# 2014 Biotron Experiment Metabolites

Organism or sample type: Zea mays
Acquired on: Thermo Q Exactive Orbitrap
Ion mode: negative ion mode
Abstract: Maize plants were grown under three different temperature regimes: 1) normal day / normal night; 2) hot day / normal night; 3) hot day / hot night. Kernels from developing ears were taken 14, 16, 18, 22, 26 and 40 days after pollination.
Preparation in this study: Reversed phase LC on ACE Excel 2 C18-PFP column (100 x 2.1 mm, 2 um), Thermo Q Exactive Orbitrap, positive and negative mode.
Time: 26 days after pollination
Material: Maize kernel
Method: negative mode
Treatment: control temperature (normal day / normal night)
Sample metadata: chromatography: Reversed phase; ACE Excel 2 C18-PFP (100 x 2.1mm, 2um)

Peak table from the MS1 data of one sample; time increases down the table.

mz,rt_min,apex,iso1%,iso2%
392.3169,15.93,3.9e4,-,-
100.9607,15.94,1.2e5,-,-
959.5343,15.94,7.9e4,51,-
908.5593,15.94,3.3e4,53,-
112.9540,15.95,4.3e4,-,-
140.9861,15.98,1.8e5,-,-
867.5826,16.00,4.5e4,-,-
100.9607,16.01,1.2e5,-,-
815.4959,16.01,7.3e4,63,-
356.1865,16.02,1.8e5,23,-
140.9861,16.04,1.9e5,-,-
986.6018,16.05,1.2e5,-,-
113.1101,16.06,3.3e4,-,-
973.5641,16.08,7.6e4,60,-
113.0166,16.10,4.3e4,-,-
140.9861,16.12,1.8e5,-,-
112.9724,16.13,8.2e4,-,-
90.9938,16.13,3.3e4,-,-
98.9553,16.21,1.2e5,-,-
900.4957,16.22,6.5e4,-,-
100.9607,16.23,1.3e5,-,-
967.4774,16.24,3.5e4,-,-
899.4915,16.24,1.2e5,-,-
140.9861,16.25,2.0e5,-,-
98.9553,16.25,1.3e5,-,-
112.9725,16.25,6.7e4,-,-
253.2168,16.25,3.5e4,-,-
682.2989,16.27,3.3e4,26,-
681.2962,16.29,9.4e4,-,-
113.0168,16.30,4.6e4,-,-
112.9533,16.31,4.5e4,-,-
113.0178,16.33,4.7e4,-,-
140.9861,16.33,2.0e5,-,-
142.9817,16.34,2.1e5,-,-
98.9553,16.35,1.4e5,-,-
850.4840,16.36,3.6e4,43,-
140.9861,16.37,2.1e5,-,-
487.4012,16.38,5.0e4,13,-
784.5596,16.38,7.0e4,-,-
218.0666,16.38,5.1e4,-,-
387.1142,16.39,9.9e4,-,-
840.5481,16.39,9.3e4,56,-
140.9861,16.40,2.2e5,-,-
181.0714,16.40,1.9e5,-,-
348.2234,16.40,1.6e5,12,-
619.1687,16.40,6.7e4,29,-
815.5332,16.40,6.5e4,58,-
227.0772,16.40,4.4e4,-,-
846.6303,16.40,3.6e4,-,-
560.4761,16.40,3.5e4,-,-
486.3975,16.40,1.5e5,-,-
649.4436,16.40,7.2e4,-,-
176.9492,16.40,5.6e4,-,-
717.4300,16.40,4.4e4,-,-
785.5610,16.41,3.5e4,-,-
129.9757,16.41,3.3e5,-,-
483.1953,16.41,2.4e5,24,-
100.9607,16.41,1.6e5,-,-
416.2111,16.41,1.4e5,-,-
551.1828,16.41,1.3e5,28,-
106.0408,16.41,1.0e5,-,-
111.0069,16.41,9.4e4,-,-
114.9897,16.42,1.9e5,-,-
559.4737,16.42,7.4e4,-,-
581.4548,16.42,6.3e4,-,-
250.9645,16.42,3.8e4,-,-
650.4453,16.42,3.5e4,-,-
249.9636,16.43,1.0e5,-,-
425.1635,16.43,4.7e4,-,-
364.2100,16.43,4.3e4,-,-
345.2410,16.43,4.1e4,-,-
785.4161,16.43,3.7e4,45,-
98.9553,16.44,1.4e5,-,-
687.1571,16.44,4.1e4,-,-
826.5302,16.44,6.6e4,-,-
113.0181,16.44,5.9e4,-,-
760.5504,16.45,1.2e5,22,-
712.5316,16.45,7.1e4,-,-
992.7781,16.45,5.9e4,62,-
96.9692,16.45,1.9e5,-,-
317.9510,16.45,5.4e4,-,-
142.9817,16.46,2.1e5,-,-
713.5358,16.47,3.5e4,-,-
744.9543,16.47,3.4e4,-,-
98.9554,16.48,1.6e5,-,-
407.2027,16.48,9.6e4,27,-
452.9220,16.50,1.4e5,-,-
140.9861,16.54,2.1e5,-,-
520.9091,16.54,7.2e4,-,-
113.0181,16.56,4.1e4,-,-
113.0170,16.60,5.4e4,-,-
112.9543,16.61,4.9e4,-,-
140.9861,16.61,2.0e5,-,-
144.9771,16.61,1.0e5,-,-
98.9554,16.63,1.4e5,-,-
112.9985,16.66,2.0e5,-,-
112.9531,16.66,4.7e4,-,-
611.4092,16.66,7.1e4,-,-
113.0103,16.67,3.4e4,-,-
112.9822,16.69,1.3e5,-,-
